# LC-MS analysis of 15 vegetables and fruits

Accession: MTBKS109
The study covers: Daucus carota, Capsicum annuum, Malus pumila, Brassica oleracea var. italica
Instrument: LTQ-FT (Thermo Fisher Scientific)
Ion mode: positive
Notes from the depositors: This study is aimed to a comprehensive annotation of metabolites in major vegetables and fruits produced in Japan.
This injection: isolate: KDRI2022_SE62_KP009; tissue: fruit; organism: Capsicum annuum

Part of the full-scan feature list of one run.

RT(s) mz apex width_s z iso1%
1161 480.206 2.6e4 28 - -
1166 436.341 1.3e4 160 - -
1171 518.186 2.4e4 23 - -
1179 524.195 1.3e4 72 - -
1192 256.081 2.8e4 16 - -
1192 362.143 2.3e4 68 - -
1196 233.113 1.4e4 16 - -
1196 297.082 1.3e4 54 - -
1204 219.133 2.7e4 19 - -
1204 198.097 1.3e4 91 - -
1210 163.060 2.9e4 309 - -
1219 677.020 8.8e4 31 - -
1219 675.750 7.5e4 36 - -
1219 612.644 6.4e4 31 - -
1219 1122.347 2.7e4 28 - -
1219 670.716 2.4e4 27 - -
1219 751.776 2.3e4 31 - -
1219 847.064 2.1e4 57 - -
1223 614.739 7.2e4 31 - -
1223 750.203 5.6e4 36 - -
1223 747.084 5.6e4 26 - -
1223 404.034 4.7e4 17 - -
1223 671.959 3.7e4 42 - -
1223 674.482 3.6e4 46 - -
1223 967.415 3.3e4 71 - -
1223 613.692 3.2e4 22 - -
1223 959.680 2.8e4 31 - -
1223 562.952 1.9e4 42 - -
1223 839.162 1.8e4 36 - -
1223 674.063 1.4e4 37 - -
1227 631.005 1.6e5 22 - -
1227 438.979 1.6e5 27 1 18
1227 437.971 1.2e5 22 - -
1227 230.990 1.0e5 36 - -
1227 238.092 6.0e4 22 - -
1227 322.076 5.6e4 17 - -
1227 423.017 3.6e4 22 - -
1227 308.020 3.3e4 17 - -
1227 407.043 3.0e4 17 - -
1227 215.016 2.1e4 17 - -
